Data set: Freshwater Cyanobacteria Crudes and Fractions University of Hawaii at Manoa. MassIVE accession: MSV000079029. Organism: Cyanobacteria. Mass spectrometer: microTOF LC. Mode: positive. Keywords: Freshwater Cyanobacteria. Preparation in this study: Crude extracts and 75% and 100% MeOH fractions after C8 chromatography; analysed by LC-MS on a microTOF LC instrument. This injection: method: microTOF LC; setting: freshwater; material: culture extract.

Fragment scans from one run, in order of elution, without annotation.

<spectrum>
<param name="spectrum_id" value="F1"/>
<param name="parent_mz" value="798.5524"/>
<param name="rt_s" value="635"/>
<mz_array>136.1135 137.1274 215.9937 235.9682 305.1427 386.2607 409.2952 422.7911 493.3983 495.2642 498.3096 513.3774 520.7117 555.4261 583.3666 608.3710 637.4360 640.4814 661.5762 663.4467 665.2540 686.4268 751.5960 775.0139 777.5359 795.0350 795.6822 796.4376</mz_array>
<intensity_array>100 9 17 11 12 19 14 11 16 11 13 13 9 15 17 12 11 9 10 24 16 14 12 17 17 19 18 12</intensity_array>
</spectrum>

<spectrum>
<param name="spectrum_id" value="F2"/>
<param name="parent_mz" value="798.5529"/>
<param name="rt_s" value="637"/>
<mz_array>136.1106 137.1225 359.1904 404.1914 439.2003 445.3939 468.2817 496.2448 518.3289 524.2379 574.3792 598.8802 605.4187 608.3867 627.5126 661.4942 663.4473 687.4515 688.4212 689.4250 697.4825 725.4341 745.9570 758.7734 795.4962 795.6496 796.5096 796.7175</mz_array>
<intensity_array>100 22 13 15 10 10 19 16 10 12 13 10 18 32 15 12 20 13 13 11 18 15 18 11 13 15 14 25</intensity_array>
</spectrum>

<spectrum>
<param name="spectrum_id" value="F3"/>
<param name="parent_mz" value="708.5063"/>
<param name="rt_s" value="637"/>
<mz_array>251.0362 309.2991 319.2660 383.1302 435.2797 439.1948 440.1968 495.2612 496.2675 497.2695 498.8505 548.4175 551.3193 552.3286 553.3229 557.3959 607.3807 607.5537 608.3916 609.3934 663.4489 664.4490 665.4471 666.4550 705.5501 705.9763 706.5533 708.5002</mz_array>
<intensity_array>3 3 3 11 5 49 13 100 26 5 3 3 74 33 5 4 88 3 45 6 98 59 7 7 5 3 5 5</intensity_array>
</spectrum>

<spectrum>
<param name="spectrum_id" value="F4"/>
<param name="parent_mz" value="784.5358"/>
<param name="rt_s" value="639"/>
<mz_array>254.1464 291.1975 311.2528 316.7084 344.2595 359.2628 390.2297 407.2602 424.7595 439.2003 447.4141 552.3207 552.6803 608.4025 613.4704 614.4868 615.4985 625.4703 632.4725 643.4370 647.5345 678.4225 707.9763 780.6354 781.6193 781.9325 782.3385 782.6582</mz_array>
<intensity_array>24 25 18 24 21 22 21 21 21 27 23 17 40 16 16 30 26 19 17 23 16 50 22 25 23 36 100 37</intensity_array>
</spectrum>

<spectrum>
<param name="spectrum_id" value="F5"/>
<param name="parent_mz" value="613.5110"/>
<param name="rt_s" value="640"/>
<mz_array>157.1946 218.1161 221.0822 277.1751 282.2711 283.2680 286.2153 302.2323 311.3091 319.2174 320.2120 360.2422 371.2380 391.8432 522.6190 546.4935 553.6398 565.5676 566.5231 569.5008 571.0231 584.2445 595.4376 597.5394 609.4879 610.4923 611.4919 613.5092</mz_array>
<intensity_array>4 4 4 4 5 3 3 3 3 7 3 4 3 3 4 4 3 4 3 4 3 3 2 2 3 4 10 100</intensity_array>
</spectrum>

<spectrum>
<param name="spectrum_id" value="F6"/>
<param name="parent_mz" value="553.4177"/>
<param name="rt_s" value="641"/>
<mz_array>254.2785 298.3479 299.3578 309.2542 320.2919 362.2170 384.2712 403.1540 419.3248 431.7510 455.5408 483.9570 529.2413 529.3586 534.5190 547.7460 548.8505 549.4481 550.4347 550.6190 551.3237 551.4604 551.6249 551.7665 553.4243</mz_array>
<intensity_array>8 16 12 8 4 14 7 8 11 6 5 5 5 9 7 4 5 6 8 100 12 13 56 3 42</intensity_array>
</spectrum>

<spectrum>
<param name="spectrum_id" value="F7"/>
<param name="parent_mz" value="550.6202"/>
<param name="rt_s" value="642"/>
<mz_array>61.9921 239.1120 279.2058 283.2573 298.3483 298.7626 311.3203 319.2090 322.1999 365.1954 392.2471 406.0775 415.2361 443.3111 445.2325 459.3993 463.2740 486.3580 503.2739 506.2672 520.4499 531.2964 532.3989 547.2757 548.3429 548.5892 550.6212</mz_array>
<intensity_array>7 11 6 4 14 3 8 5 3 7 5 4 4 7 7 3 5 6 8 4 9 3 4 10 5 5 100</intensity_array>
</spectrum>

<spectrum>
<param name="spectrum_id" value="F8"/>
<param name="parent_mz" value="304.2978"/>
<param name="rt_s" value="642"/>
<mz_array>212.2339 213.2389 275.1518 289.2320 304.2980</mz_array>
<intensity_array>65 8 8 5 100</intensity_array>
</spectrum>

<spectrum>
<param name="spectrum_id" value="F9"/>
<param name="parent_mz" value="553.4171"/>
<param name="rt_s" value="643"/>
<mz_array>211.0107 215.0766 228.0264 257.2246 295.2581 297.1781 389.2984 418.3855 423.2368 443.2842 445.4073 449.2362 455.3232 469.2755 472.9558 482.2757 489.4839 526.9854 532.5019 547.2388 549.4331 550.6220 551.3541 551.4438 551.6152 553.4113</mz_array>
<intensity_array>13 12 4 19 14 10 5 14 7 9 14 16 13 12 10 15 13 14 8 7 7 100 23 18 93 55</intensity_array>
</spectrum>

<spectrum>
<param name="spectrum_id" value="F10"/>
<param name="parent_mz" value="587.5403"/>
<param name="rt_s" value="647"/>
<mz_array>263.1057 305.2652 310.8031 327.2772 331.2446 336.2170 414.2754 446.3226 506.0664 515.0397 527.3951 533.6057 548.4772 558.4348 560.5458 561.3762 565.5676 566.5534 568.5428 570.5204 572.4406 582.2535 582.8432 584.3678 584.5476 585.4767 585.7092 587.5398</mz_array>
<intensity_array>1 1 1 1 1 2 1 1 1 1 2 1 1 1 1 1 1 1 1 1 1 1 1 2 4 11 1 100</intensity_array>
</spectrum>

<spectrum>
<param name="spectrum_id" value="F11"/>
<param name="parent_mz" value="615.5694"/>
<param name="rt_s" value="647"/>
<mz_array>203.7590 256.2440 281.3081 282.8605 310.3425 321.1595 333.1617 398.2414 400.3176 453.0815 455.3232 499.4771 536.6434 548.4772 555.3810 568.5580 588.8760 611.4882 612.4579 612.5854 612.7183 613.2430 613.5005 613.9777 615.5715</mz_array>
<intensity_array>1 4 6 1 4 1 2 3 2 1 2 4 5 2 1 1 2 1 4 5 1 2 34 1 100</intensity_array>
</spectrum>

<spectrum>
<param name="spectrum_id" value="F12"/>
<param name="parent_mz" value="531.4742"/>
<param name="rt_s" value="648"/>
<mz_array>199.8652 305.1650 340.8616 348.2806 365.1954 400.7896 427.3120 432.3737 443.3111 469.3030 471.3214 487.3566 512.4589 513.3196 515.3870 520.5226 527.3658 528.5192 529.2706 529.4068</mz_array>
<intensity_array>36 38 24 36 21 28 50 36 41 41 36 43 50 17 36 14 40 100 31 26</intensity_array>
</spectrum>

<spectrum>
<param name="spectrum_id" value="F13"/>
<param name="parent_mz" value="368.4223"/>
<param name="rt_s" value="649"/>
<mz_array>259.1399 301.3132 303.8857 324.3253 325.1242 325.3197 365.2807 368.4224</mz_array>
<intensity_array>18 4 12 14 4 13 18 100</intensity_array>
</spectrum>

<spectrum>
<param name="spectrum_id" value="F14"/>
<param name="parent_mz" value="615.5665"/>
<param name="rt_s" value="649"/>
<mz_array>239.1515 276.1890 285.2886 296.8265 303.2527 309.3327 310.3032 311.3090 312.3108 319.2204 335.2476 342.2635 347.2820 513.5218 527.3805 528.3618 534.4749 546.3146 567.9957 599.4200 600.5193 609.9443 611.4829 612.4974 612.6140 613.3496 613.5061 615.5700</mz_array>
<intensity_array>1 2 3 11 2 3 1 3 2 2 2 1 3 2 1 2 2 2 3 1 2 2 2 5 2 2 36 100</intensity_array>
</spectrum>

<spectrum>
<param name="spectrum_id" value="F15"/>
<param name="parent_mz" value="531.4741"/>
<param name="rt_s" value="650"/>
<mz_array>251.0361 276.2208 290.2437 293.2898 372.8241 378.3834 404.3708 415.2620 445.3266 447.7917 468.4473 485.2902 488.2436 490.3304 504.2182 512.3957 528.4541 528.5570 528.8015 529.3871 529.7400 529.9206 531.4758</mz_array>
<intensity_array>4 5 5 7 4 2 2 3 5 4 3 3 2 4 4 5 5 5 3 11 3 3 100</intensity_array>
</spectrum>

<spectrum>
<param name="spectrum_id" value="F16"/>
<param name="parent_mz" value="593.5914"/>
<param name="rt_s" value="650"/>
<mz_array>291.1540 309.3190 310.3090 311.2995 316.6857 318.0143 322.2228 327.3370 328.3672 329.0902 354.3021 374.3026 402.7061 438.2389 446.3765 450.3448 458.4161 483.5224 550.4346 556.5384 573.5544 589.5278 590.3620 590.5298 591.3286 591.5287</mz_array>
<intensity_array>20 49 100 45 6 21 8 61 19 8 11 14 8 8 8 14 11 17 11 15 9 18 16 20 36 13</intensity_array>
</spectrum>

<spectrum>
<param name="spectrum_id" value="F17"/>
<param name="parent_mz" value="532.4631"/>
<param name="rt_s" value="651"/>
<mz_array>193.0839 220.1354 267.1119 275.1095 290.2411 291.2411 297.7827 313.2917 336.8017 371.7909 386.7995 415.3140 456.2758 468.1576 473.3302 475.3711 484.5041 485.3604 499.2777 513.3340 527.0878 528.6989 529.0067 529.2560 529.4006 530.3986 530.8831 532.4612</mz_array>
<intensity_array>1 1 1 1 1 1 1 1 1 1 1 1 2 1 1 1 1 1 1 1 1 1 1 1 3 1 1 100</intensity_array>
</spectrum>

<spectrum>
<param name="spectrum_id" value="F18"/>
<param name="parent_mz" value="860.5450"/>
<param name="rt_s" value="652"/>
<mz_array>222.1450 239.2402 277.2600 314.2967 355.2386 364.2458 366.2682 445.2997 467.3579 476.3166 490.3163 497.3139 545.3466 597.3524 602.6058 605.3716 751.5387 753.5377 754.5464 755.5438 783.1807 797.4813 799.7511 810.4770 857.6451 858.0115 858.3939 858.6400</mz_array>
<intensity_array>6 8 6 6 5 7 7 6 5 6 6 11 5 8 5 8 9 100 69 22 11 5 5 5 11 5 6 13</intensity_array>
</spectrum>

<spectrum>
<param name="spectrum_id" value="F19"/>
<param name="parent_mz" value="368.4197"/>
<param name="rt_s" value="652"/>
<mz_array>263.1780 312.7729 324.3316 365.1223 365.4147 366.1950 368.4179</mz_array>
<intensity_array>8 6 14 3 3 5 100</intensity_array>
</spectrum>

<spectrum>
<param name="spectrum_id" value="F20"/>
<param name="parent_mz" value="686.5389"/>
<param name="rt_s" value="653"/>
<mz_array>280.2293 304.1970 324.3431 330.3055 385.2090 388.2803 389.2858 390.2675 440.3231 444.3175 445.3169 446.2957 468.2127 477.1239 528.7428 532.4578 599.7385 608.4653 615.4827 628.5989 643.5017 650.3275 666.5370 667.6072 683.4045 683.5613 684.5463 686.5392</mz_array>
<intensity_array>3 3 3 2 3 3 3 4 3 56 13 3 3 4 3 4 3 3 2 4 3 3 4 3 3 8 5 100</intensity_array>
</spectrum>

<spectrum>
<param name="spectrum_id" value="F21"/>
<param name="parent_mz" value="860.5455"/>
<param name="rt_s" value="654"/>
<mz_array>233.1079 240.2469 265.8237 289.1453 291.1432 319.2204 423.5123 427.2856 497.3070 517.8500 538.5352 549.4182 556.5234 575.1432 662.9542 678.4391 753.5419 754.5399 755.5412 779.0119 779.5280 820.5071 840.9559 856.7784 857.7128 858.5875 858.8027 859.0201</mz_array>
<intensity_array>11 11 11 10 10 11 18 10 20 9 16 10 9 9 11 15 100 54 11 10 9 11 8 11 9 17 11 16</intensity_array>
</spectrum>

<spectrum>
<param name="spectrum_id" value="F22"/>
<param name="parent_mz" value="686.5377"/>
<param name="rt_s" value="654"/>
<mz_array>233.1273 267.1744 275.1624 319.2546 328.1657 334.0931 359.0333 374.3026 383.2472 388.2552 391.3764 403.6917 404.4990 437.1187 444.3148 444.5333 445.3182 532.5019 583.5359 591.4932 599.1298 614.4855 617.8730 621.4275 635.5382 684.4401 684.5543 686.5388</mz_array>
<intensity_array>3 4 3 4 3 4 3 3 4 3 3 3 4 5 51 3 15 4 4 4 5 4 3 3 3 8 3 100</intensity_array>
</spectrum>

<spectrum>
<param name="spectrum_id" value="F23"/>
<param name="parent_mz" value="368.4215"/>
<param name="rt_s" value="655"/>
<mz_array>259.1194 261.1036 297.1561 324.3169 326.1826 328.9399 368.4199</mz_array>
<intensity_array>6 9 11 19 5 10 100</intensity_array>
</spectrum>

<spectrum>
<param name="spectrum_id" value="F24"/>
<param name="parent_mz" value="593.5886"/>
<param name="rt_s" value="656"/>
<mz_array>309.3215 310.1741 310.3094 311.3038 312.3221 320.9311 327.3338 328.3274 338.3477 340.3439 342.3343 355.3708 363.1275 371.2257 433.1694 447.0906 448.2370 496.8166 537.9141 542.9080 553.0250 554.4350 574.4708 589.5527 590.4351 590.4740 590.5490 591.4002</mz_array>
<intensity_array>38 5 100 20 8 4 21 8 4 6 3 8 8 12 6 3 14 6 16 5 6 7 7 16 14 9 20 14</intensity_array>
</spectrum>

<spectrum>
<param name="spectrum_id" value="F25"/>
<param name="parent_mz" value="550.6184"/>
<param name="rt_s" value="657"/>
<mz_array>150.1310 153.2004 296.3325 299.3578 357.2118 383.2223 409.4500 431.2743 433.2888 441.2867 458.2659 465.2931 479.4241 508.9816 509.2836 546.4041 547.3251 548.3032 548.4772 550.6221</mz_array>
<intensity_array>5 3 3 6 5 2 4 4 5 7 6 7 2 6 4 5 7 7 3 100</intensity_array>
</spectrum>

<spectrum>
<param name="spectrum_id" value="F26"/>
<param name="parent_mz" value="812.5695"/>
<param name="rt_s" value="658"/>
<mz_array>150.1262 251.2483 288.1922 313.2804 384.3212 393.1566 402.9620 515.3435 527.5562 543.4131 550.4197 574.5625 575.2350 644.5244 669.6841 702.5253 707.4845 711.5597 753.5346 799.1203 799.3546 799.5348 800.2379 808.6473 808.8264 809.6053 810.0395 810.5057</mz_array>
<intensity_array>100 36 41 38 34 45 48 45 38 36 36 34 48 67 78 41 52 50 38 55 53 50 72 53 40 72 43 78</intensity_array>
</spectrum>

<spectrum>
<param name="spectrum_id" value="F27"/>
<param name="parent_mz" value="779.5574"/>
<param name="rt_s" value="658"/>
<mz_array>248.0957 266.1335 313.2804 341.2859 375.2404 445.3266 458.4161 479.3264 483.3402 497.3102 524.1940 597.3589 613.4917 619.5220 621.5228 660.1177 751.2591 761.5502 767.8256 775.2801 775.4492 775.5857 776.5141 776.9105 777.3484 777.5544 777.6635 779.5492</mz_array>
<intensity_array>17 13 17 14 13 15 16 16 14 38 22 21 14 14 14 21 20 16 25 18 16 24 19 26 23 21 48 100</intensity_array>
</spectrum>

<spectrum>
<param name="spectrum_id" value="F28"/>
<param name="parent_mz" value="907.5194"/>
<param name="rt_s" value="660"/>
<mz_array>241.0677 270.9700 281.1264 314.1949 330.2013 345.0168 463.2877 485.5570 500.3466 517.3569 519.3017 575.8926 580.4142 585.5086 611.2734 612.2690 625.2631 735.5441 736.4467 812.6198 866.5659 867.9175 871.6776 903.5150 903.7933 905.4037 905.6726 907.5123</mz_array>
<intensity_array>15 15 17 26 18 17 31 33 18 15 17 22 19 15 34 35 16 28 17 16 16 16 21 18 17 24 36 100</intensity_array>
</spectrum>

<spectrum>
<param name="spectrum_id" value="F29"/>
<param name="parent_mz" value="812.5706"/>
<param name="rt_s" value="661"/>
<mz_array>103.9487 150.1310 198.9741 217.1005 239.0825 280.2186 293.2789 506.2958 519.3889 526.3124 527.1170 529.4173 598.3811 620.4268 635.4739 651.4171 705.4344 712.6653 725.6401 755.6685 765.9897 773.9140 802.3853 808.6995 809.3631 809.6577 810.5250 810.6203</mz_array>
<intensity_array>52 100 36 43 25 40 41 28 43 29 25 25 25 27 51 29 36 31 32 31 44 28 48 43 53 45 31 44</intensity_array>
</spectrum>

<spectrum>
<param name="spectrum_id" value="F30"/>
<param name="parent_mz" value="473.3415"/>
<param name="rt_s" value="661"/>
<mz_array>202.0520 361.3198 387.3137 430.3084 431.1948 450.8996 470.3708 470.8233 471.3497 473.3360</mz_array>
<intensity_array>10 7 16 11 7 5 13 6 16 100</intensity_array>
</spectrum>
